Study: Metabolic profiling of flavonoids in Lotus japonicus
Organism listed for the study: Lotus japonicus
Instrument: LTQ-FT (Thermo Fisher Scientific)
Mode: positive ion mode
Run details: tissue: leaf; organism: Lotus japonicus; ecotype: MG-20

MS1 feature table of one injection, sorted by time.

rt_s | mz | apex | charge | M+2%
1782 | 948.1740 | 8.6e3 | 1 | 54
1782 | 608.1946 | 8.3e3 | - | -
1783 | 603.2393 | 1.9e4 | - | -
1783 | 572.1061 | 1.0e4 | - | -
1783 | 636.1766 | 8.4e3 | - | -
1783 | 272.1911 | 6.2e3 | - | -
1784 | 308.0004 | 1.5e4 | - | -
1784 | 572.3069 | 7.9e3 | - | -
1784 | 571.9055 | 7.0e3 | - | -
1785 | 309.9974 | 1.6e4 | - | -
1786 | 249.2058 | 2.2e4 | 1 | -
1786 | 235.1803 | 2.0e4 | - | -
1786 | 1082.6051 | 1.8e4 | 3 | -
1786 | 927.9482 | 1.4e4 | 1 | -
1786 | 1082.4379 | 9.2e3 | 3 | -
1786 | 942.9563 | 6.2e3 | - | -
1787 | 928.2348 | 2.7e4 | - | -
1787 | 928.6639 | 2.2e4 | - | -
1787 | 928.0919 | 1.9e4 | 1 | -
1787 | 928.8068 | 1.6e4 | - | -
1787 | 377.1404 | 7.1e3 | - | -
1787 | 714.8809 | 7.1e3 | - | -
1788 | 1299.5255 | 7.4e3 | - | -
1788 | 1299.1241 | 6.4e3 | - | -
1790 | 433.1127 | 2.0e4 | 1 | -
1790 | 414.6202 | 1.7e4 | 2 | -
1790 | 895.2466 | 1.1e4 | 1 | -
1790 | 425.6111 | 8.1e3 | - | -
1790 | 454.6103 | 6.6e3 | - | -
1790 | 414.6154 | 6.6e3 | - | -
1791 | 873.2648 | 2.3e4 | 1 | 16
1791 | 405.2080 | 7.4e3 | - | -
1793 | 870.2651 | 1.8e4 | 1 | -
1793 | 308.0004 | 1.5e4 | - | -
1793 | 892.2472 | 1.4e4 | 1 | -
1795 | 309.9975 | 1.6e4 | - | -
1797 | 603.2392 | 1.8e4 | 1 | -
1797 | 465.1729 | 8.3e3 | 1 | -
1797 | 460.2175 | 6.4e3 | - | -
1799 | 586.2126 | 6.4e3 | - | -
1800 | 608.1944 | 9.1e3 | 1 | -
1801 | 651.2490 | 7.4e3 | - | -
1802 | 1096.3593 | 9.0e3 | 1 | -
1802 | 278.5993 | 6.3e3 | 2 | -
1803 | 271.1877 | 2.5e4 | 1 | -
1803 | 433.1127 | 2.2e4 | 1 | -
1803 | 308.0005 | 1.7e4 | - | -
1803 | 378.1182 | 1.3e4 | 1 | -
1803 | 414.6156 | 1.3e4 | 2 | -
1803 | 594.0904 | 8.9e3 | 1 | -
1803 | 570.1425 | 6.4e3 | - | -
1803 | 1080.4966 | 6.3e3 | - | -
1804 | 540.1708 | 2.3e4 | 1 | -
1804 | 309.9974 | 1.6e4 | - | -
1804 | 425.6110 | 1.2e4 | 2 | -
1804 | 276.4164 | 6.8e3 | 3 | -
1804 | 454.6102 | 6.6e3 | - | -
1804 | 578.1178 | 6.6e3 | - | -
1807 | 271.1878 | 2.6e4 | - | -
1810 | 409.1104 | 2.0e4 | - | -
1810 | 1095.3174 | 8.3e3 | 1 | -
1811 | 795.2310 | 1.1e4 | 1 | -
1811 | 374.1444 | 9.4e3 | - | -
1812 | 235.1803 | 2.0e4 | - | -
1813 | 735.2101 | 2.5e4 | 1 | 10
1817 | 308.0004 | 1.6e4 | - | -
1818 | 235.1802 | 1.9e4 | 1 | -
1818 | 249.2058 | 1.9e4 | 1 | -
1819 | 843.2215 | 9.7e3 | - | -
1820 | 378.1182 | 2.0e4 | 1 | -
1820 | 540.1708 | 1.9e4 | 1 | -
1820 | 1065.3065 | 1.6e4 | 1 | -
1820 | 838.3831 | 1.4e4 | 1 | -
1820 | 1101.3149 | 6.6e3 | 1 | -
1820 | 278.6001 | 6.4e3 | 2 | -
1821 | 1096.3596 | 1.4e4 | 1 | 20
1821 | 635.1165 | 1.4e4 | 1 | -
1821 | 578.1177 | 1.0e4 | 1 | -
1821 | 278.5989 | 8.1e3 | 2 | -
1821 | 304.6418 | 7.9e3 | - | -
1821 | 1221.3490 | 6.7e3 | 1 | -
1822 | 943.2816 | 1.3e4 | 1 | -
1822 | 643.1108 | 8.9e3 | - | -
1824 | 375.1260 | 1.1e4 | 1 | -
1825 | 370.1706 | 1.1e4 | - | -
1829 | 308.0005 | 1.7e4 | - | -
1831 | 697.1606 | 2.1e4 | 1 | -
1831 | 863.2422 | 1.0e4 | - | -
1832 | 309.9975 | 1.6e4 | 1 | -
1832 | 855.2180 | 9.2e3 | 1 | -
1833 | 700.2806 | 2.5e4 | 1 | -
1833 | 503.1911 | 8.2e3 | 1 | -
1834 | 705.2360 | 1.3e4 | 1 | -
1834 | 865.1997 | 1.0e4 | 1 | -
1835 | 757.2181 | 8.1e3 | 1 | -
1836 | 379.0998 | 8.6e3 | 1 | -
1836 | 884.2808 | 6.2e3 | 1 | -
1837 | 374.1444 | 9.0e3 | - | -
1838 | 654.2963 | 1.2e4 | 1 | -
1840 | 895.2468 | 2.4e4 | 1 | -
1842 | 235.1803 | 2.0e4 | - | -
1843 | 601.1524 | 2.2e4 | 1 | -
1843 | 371.2063 | 7.0e3 | - | -
1843 | 311.9945 | 6.3e3 | - | -
1844 | 249.2058 | 1.8e4 | - | -
1846 | 587.2079 | 6.5e3 | - | -
1847 | 304.6406 | 8.6e3 | 2 | -
1848 | 1097.3334 | 1.4e4 | 1 | -
1848 | 1119.3140 | 8.4e3 | 1 | -
1851 | 610.1741 | 1.1e4 | - | -
1851 | 597.1911 | 9.3e3 | - | -
1851 | 424.1075 | 8.0e3 | - | -
1851 | 559.1496 | 1.5e4 | 2 | -
1851 | 746.6825 | 1.4e4 | - | -
1851 | 588.1922 | 1.2e4 | - | -
1851 | 1101.3263 | 1.1e4 | 1 | -
1851 | 760.2037 | 8.4e3 | - | -
1851 | 788.2450 | 6.4e3 | - | -
1853 | 370.1659 | 1.4e4 | - | -
1853 | 353.1441 | 1.3e4 | - | -
1853 | 1133.2625 | 9.1e3 | 1 | -
1853 | 372.1173 | 9.0e3 | - | -
1853 | 754.1670 | 8.1e3 | - | -
1853 | 567.1356 | 7.2e3 | - | -
1853 | 771.1891 | 6.6e3 | - | -
1854 | 249.2058 | 1.7e4 | - | -
1854 | 795.7527 | 1.7e4 | - | -
1854 | 749.2447 | 1.4e4 | 1 | -
1854 | 375.1213 | 1.2e4 | - | -
1854 | 433.1062 | 1.0e4 | - | -
1854 | 1117.2917 | 8.8e3 | 1 | -
1854 | 765.1635 | 8.6e3 | - | -
1854 | 374.5914 | 7.7e3 | 2 | -
1854 | 682.6473 | 7.0e3 | - | -
1854 | 548.1861 | 6.7e3 | 2 | -
1854 | 405.4583 | 6.6e3 | - | -
1854 | 1336.4826 | 6.3e3 | - | -
1854 | 727.2619 | 2.6e4 | 1 | -
1854 | 682.2177 | 2.4e4 | - | -
1854 | 759.2002 | 2.2e4 | - | -
1854 | 767.1945 | 1.8e4 | 1 | 44
1854 | 374.5953 | 1.6e4 | - | -
1854 | 746.1813 | 1.5e4 | - | -
1854 | 242.4017 | 1.1e4 | 3 | -
1854 | 758.1925 | 1.0e4 | - | -
1854 | 750.1729 | 7.8e3 | - | -
1854 | 304.6418 | 7.2e3 | - | -
1854 | 432.6192 | 6.3e3 | - | -
1855 | 682.3612 | 1.7e4 | - | -
1855 | 682.5040 | 1.7e4 | - | -
1855 | 335.1336 | 1.2e4 | - | -
1855 | 812.9901 | 1.1e4 | 1 | -
1855 | 566.2224 | 9.1e3 | 2 | -
1855 | 817.9879 | 8.1e3 | - | -
1855 | 406.2371 | 7.1e3 | - | -
1855 | 597.3169 | 7.0e3 | - | -
1855 | 795.4186 | 6.2e3 | - | -
1856 | 249.2058 | 1.5e4 | - | -
1856 | 810.3907 | 1.3e4 | - | -
1856 | 753.2540 | 1.3e4 | 2 | -
1856 | 390.1540 | 8.6e3 | - | -
1856 | 815.9912 | 8.2e3 | - | -
1856 | 796.2542 | 7.5e3 | - | -
1856 | 596.9411 | 6.9e3 | - | -
1857 | 763.3355 | 1.7e4 | 1 | -
1857 | 584.2587 | 1.4e4 | 2 | -
1857 | 795.2726 | 1.2e4 | 1 | -
1857 | 785.3181 | 8.5e3 | - | -
1857 | 779.2999 | 6.3e3 | - | -
1858 | 778.3634 | 9.5e3 | 2 | -
1858 | 803.2669 | 6.2e3 | - | -
1860 | 799.4081 | 2.0e4 | 1 | -
1860 | 235.1803 | 1.7e4 | - | -
1860 | 408.1903 | 1.4e4 | 2 | -
1860 | 602.2952 | 1.2e4 | 2 | -
1860 | 796.3998 | 1.2e4 | 2 | -
1860 | 1118.7209 | 1.2e4 | - | -
1860 | 779.2001 | 1.1e4 | - | -
1860 | 203.1214 | 6.4e3 | - | -
1860 | 818.9816 | 1.7e4 | 1 | 26
1860 | 308.0005 | 1.6e4 | - | -
1860 | 795.5864 | 1.6e4 | 2 | -
1860 | 406.2378 | 1.5e4 | - | -
1860 | 682.0746 | 1.4e4 | - | -
1860 | 829.2394 | 1.4e4 | 1 | -
1860 | 795.9199 | 1.1e4 | - | -
1860 | 411.1930 | 8.8e3 | - | -
1860 | 794.4528 | 8.1e3 | 1 | -
1860 | 428.6178 | 6.8e3 | 2 | -
1861 | 771.2905 | 1.6e4 | 2 | -
1861 | 297.5832 | 9.8e3 | 2 | -
1861 | 597.0663 | 7.4e3 | - | -
1861 | 1097.3340 | 6.8e3 | - | -
1861 | 1343.3471 | 6.2e3 | 1 | -
1861 | 449.1079 | 6.1e3 | - | -
1862 | 364.1081 | 1.9e4 | 2 | -
1862 | 297.5846 | 8.5e3 | 2 | -
1862 | 779.2768 | 7.9e3 | 2 | -
1863 | 577.1858 | 1.8e4 | 2 | -
1863 | 374.5955 | 1.6e4 | 2 | -
1863 | 940.2850 | 1.0e4 | 2 | -
1863 | 1109.2806 | 8.1e3 | 2 | -
1863 | 1335.4804 | 7.8e3 | 1 | -
1863 | 1137.3981 | 6.7e3 | 1 | -
1863 | 242.7374 | 6.1e3 | - | -
1864 | 242.4020 | 2.6e4 | 3 | -
1864 | 242.4051 | 2.6e4 | 3 | -
1864 | 242.4035 | 2.6e4 | 3 | -
1864 | 746.1811 | 2.2e4 | 2 | -
1864 | 1453.4078 | 1.6e4 | 1 | 26
1864 | 364.1025 | 1.4e4 | 2 | -
1864 | 754.1674 | 9.0e3 | 2 | -
1864 | 557.1975 | 7.7e3 | - | -
1865 | 309.9976 | 1.9e4 | 1 | 28
1865 | 585.1721 | 1.1e4 | 2 | -
1865 | 424.1077 | 1.1e4 | 2 | -
1865 | 411.5807 | 9.5e3 | - | -
1865 | 597.1719 | 7.5e3 | - | -
1865 | 780.1193 | 7.2e3 | 1 | -
1865 | 421.6229 | 6.2e3 | 2 | -
1866 | 421.6281 | 1.2e4 | 2 | -
1866 | 811.1598 | 8.4e3 | - | -
1867 | 744.9116 | 9.5e3 | 2 | -
1868 | 496.9437 | 1.3e4 | 3 | -
1868 | 432.6192 | 6.8e3 | - | -
1872 | 304.6413 | 8.2e3 | 2 | -
1873 | 249.2058 | 2.1e4 | - | -
1873 | 434.1654 | 6.7e3 | - | -
1873 | 540.1708 | 9.7e3 | - | -
1874 | 309.9975 | 1.7e4 | - | -
1875 | 357.1179 | 8.3e3 | - | -
1877 | 446.1656 | 7.7e3 | - | -
1877 | 511.5615 | 7.0e3 | - | -
1879 | 958.3172 | 6.8e3 | - | -
1879 | 681.4114 | 6.3e3 | 3 | -
1879 | 511.3109 | 6.1e3 | - | -
1880 | 405.2077 | 8.2e3 | - | -
1882 | 271.1878 | 2.4e4 | - | -
1883 | 249.2058 | 1.9e4 | 1 | -
1883 | 308.0005 | 1.5e4 | - | -
1886 | 235.1803 | 2.0e4 | 1 | -
1886 | 380.0320 | 1.3e4 | - | -
1886 | 562.3411 | 8.6e3 | - | -
1888 | 611.1602 | 2.5e4 | 1 | -
1888 | 633.1422 | 6.7e3 | - | -
1889 | 540.6120 | 1.3e4 | - | -
1889 | 779.1997 | 8.2e3 | - | -
1890 | 311.9945 | 6.4e3 | - | -
1890 | 340.1600 | 6.3e3 | - | -
1891 | 924.2757 | 1.6e4 | 1 | 17
1891 | 421.6280 | 1.4e4 | 2 | -
1893 | 433.1127 | 1.3e4 | 1 | -
1893 | 473.1051 | 9.2e3 | - | -
1894 | 886.2602 | 1.5e4 | 1 | -
1894 | 578.1842 | 9.8e3 | - | -
1895 | 249.2060 | 1.8e4 | - | -
1895 | 345.1444 | 1.1e4 | 1 | -
1895 | 451.1234 | 6.1e3 | - | -
1896 | 235.1803 | 1.9e4 | 1 | -
1897 | 864.2241 | 1.8e4 | - | -
1897 | 601.1524 | 1.6e4 | 1 | -
1900 | 562.1528 | 2.2e4 | 1 | -
1900 | 308.0005 | 1.8e4 | - | -
1900 | 771.2911 | 1.0e4 | 1 | -
1900 | 806.3283 | 9.8e3 | 1 | -
1900 | 811.2837 | 6.9e3 | 1 | -
1901 | 540.1709 | 1.4e4 | 1 | -
1901 | 594.0902 | 6.5e3 | - | -
1903 | 378.1182 | 9.9e3 | 1 | -
1903 | 1035.2966 | 7.6e3 | 1 | -
1904 | 304.6405 | 8.9e3 | 2 | -
1906 | 573.2288 | 1.6e4 | - | -
1907 | 749.1895 | 1.2e4 | 1 | -
1908 | 340.1601 | 7.5e3 | - | -
1908 | 405.4587 | 6.5e3 | - | -
1912 | 633.1421 | 2.0e4 | 1 | -
1913 | 434.2739 | 2.6e4 | 2 | -
1913 | 235.1803 | 2.1e4 | - | -
1913 | 867.5403 | 9.0e3 | 1 | -
1914 | 757.2671 | 1.9e4 | 1 | -
1914 | 308.0003 | 1.6e4 | - | -
1914 | 774.2358 | 8.6e3 | 2 | -
1915 | 752.3117 | 1.7e4 | 1 | -
1915 | 663.9181 | 8.4e3 | - | -
1915 | 664.0615 | 6.5e3 | - | -
1917 | 774.5702 | 8.4e3 | - | -
1918 | 433.1126 | 1.5e4 | - | -
1919 | 399.6148 | 1.4e4 | 2 | -
1921 | 774.4037 | 8.9e3 | - | -
1922 | 249.2058 | 2.0e4 | 1 | -
1922 | 419.2498 | 8.1e3 | - | -
1924 | 309.9975 | 1.8e4 | - | -
1927 | 475.2171 | 8.9e3 | - | -
1928 | 540.1708 | 8.1e3 | - | -
1929 | 562.1528 | 1.6e4 | 1 | -
1929 | 842.2330 | 1.4e4 | - | -
1929 | 378.1182 | 8.2e3 | 1 | -
1931 | 308.0004 | 1.6e4 | - | -
1931 | 919.2491 | 7.2e3 | 1 | -
1933 | 779.1996 | 2.1e4 | 1 | -
1933 | 879.2516 | 6.2e3 | 1 | -
1934 | 857.2698 | 1.3e4 | 1 | -
1934 | 378.6096 | 9.5e3 | 2 | -
1935 | 405.2100 | 7.3e3 | - | -
1937 | 249.2057 | 1.8e4 | 1 | -
1938 | 876.2545 | 1.1e4 | 1 | -
1939 | 235.1803 | 1.9e4 | - | -
1939 | 363.1550 | 9.8e3 | - | -
1940 | 561.8393 | 1.2e4 | 1 | -
1941 | 707.2151 | 1.2e4 | 1 | -
1941 | 702.2598 | 9.8e3 | 1 | -
1942 | 1088.2914 | 1.1e4 | 1 | -
1945 | 1087.2883 | 2.1e4 | - | -
1945 | 1057.2779 | 1.3e4 | 1 | -
1947 | 937.4499 | 6.6e3 | - | -
1949 | 709.3547 | 1.2e4 | - | -
1949 | 709.4976 | 6.6e3 | - | -
1950 | 827.2453 | 9.6e3 | 2 | -
1950 | 709.2116 | 8.0e3 | - | -
1950 | 827.0784 | 7.8e3 | 3 | -
1952 | 235.1803 | 2.3e4 | 1 | -
1952 | 896.2804 | 7.3e3 | - | -
1952 | 405.4587 | 6.5e3 | - | -
1953 | 918.3228 | 7.9e3 | 1 | -
1954 | 603.2391 | 1.0e4 | 1 | -
1954 | 877.2384 | 7.8e3 | 1 | -
1955 | 308.0004 | 1.6e4 | 1 | 109
1958 | 843.2547 | 1.0e4 | 1 | -
1959 | 235.1802 | 1.9e4 | - | -
1959 | 642.2388 | 1.4e4 | 1 | -
1960 | 647.1943 | 9.1e3 | 1 | -
1962 | 308.0004 | 1.5e4 | - | -
1962 | 607.2018 | 8.6e3 | 1 | -
1962 | 727.2072 | 6.5e3 | - | -
1964 | 798.6748 | 6.1e3 | - | -
1966 | 799.1763 | 1.6e4 | - | -
1966 | 799.4273 | 6.2e3 | - | -
1967 | 922.2601 | 2.7e4 | 1 | 13
1967 | 798.9258 | 1.3e4 | - | -
1967 | 944.2419 | 9.0e3 | 1 | -
1967 | 304.6420 | 6.3e3 | - | -
1968 | 249.2058 | 1.8e4 | 1 | -
1968 | 623.1968 | 8.7e3 | 1 | -
1968 | 879.2519 | 8.2e3 | 1 | -
1968 | 458.2230 | 7.3e3 | - | -
1969 | 857.2699 | 2.6e4 | 1 | 12
1969 | 663.1891 | 9.8e3 | 1 | -
1970 | 658.2338 | 1.8e4 | 1 | -
1972 | 799.2281 | 6.9e3 | 1 | -
1973 | 235.1803 | 2.1e4 | - | -
1974 | 610.2125 | 7.4e3 | - | -
1975 | 249.2057 | 1.9e4 | 1 | -
1976 | 914.2547 | 1.6e4 | 1 | -
1977 | 540.9465 | 9.3e3 | - | -
1979 | 235.1803 | 2.3e4 | - | -
1980 | 492.1710 | 1.2e4 | - | -
1981 | 497.1263 | 1.1e4 | - | -
1982 | 309.9976 | 1.9e4 | - | -
1982 | 358.0866 | 1.4e4 | - | -
1982 | 539.1233 | 9.5e3 | 2 | -
1982 | 668.2755 | 9.2e3 | - | -
1982 | 390.1394 | 8.7e3 | - | -
1983 | 475.1445 | 2.6e4 | 1 | -
1983 | 697.1973 | 2.5e4 | 1 | -
1983 | 271.1879 | 2.3e4 | - | -
1983 | 249.2059 | 2.1e4 | - | -
1983 | 445.1270 | 1.3e4 | - | -
1983 | 462.1533 | 7.0e3 | - | -
1984 | 1204.4414 | 1.4e4 | - | -
1984 | 1093.2118 | 1.3e4 | - | -
1984 | 1107.9949 | 8.3e3 | - | -
1984 | 1101.2051 | 8.2e3 | - | -
1984 | 1091.2848 | 8.0e3 | - | -
1984 | 676.1278 | 7.9e3 | - | -
1985 | 308.5739 | 1.5e4 | 2 | -
1985 | 595.1237 | 1.4e4 | 1 | -
1985 | 836.2025 | 1.3e4 | 2 | -
1985 | 889.1763 | 1.1e4 | - | -
1985 | 308.5711 | 9.0e3 | 2 | -
1985 | 1251.1822 | 6.1e3 | - | -
1986 | 1252.2399 | 2.7e4 | 1 | 65
1986 | 235.1804 | 2.3e4 | 1 | -
1986 | 308.0005 | 1.8e4 | - | -
1986 | 1227.2786 | 1.5e4 | - | -
1986 | 618.1377 | 8.6e3 | - | -
1986 | 598.1604 | 7.6e3 | - | -
1987 | 216.5560 | 1.1e4 | 2 | -
1988 | 812.9907 | 2.5e4 | 1 | -
1988 | 298.5851 | 1.5e4 | - | -
1988 | 606.1620 | 1.3e4 | 2 | -
1988 | 216.5550 | 9.0e3 | 2 | -
1988 | 634.1249 | 8.7e3 | - | -
1988 | 403.7759 | 7.8e3 | 3 | -
1988 | 403.7712 | 7.3e3 | 3 | -
1988 | 478.9865 | 6.5e3 | - | -
1989 | 622.6271 | 1.5e4 | 2 | -
1989 | 216.5573 | 1.1e4 | 2 | -
1989 | 480.9837 | 9.6e3 | - | -
1990 | 287.0549 | 1.9e4 | - | -
1990 | 595.1939 | 1.9e4 | 1 | -
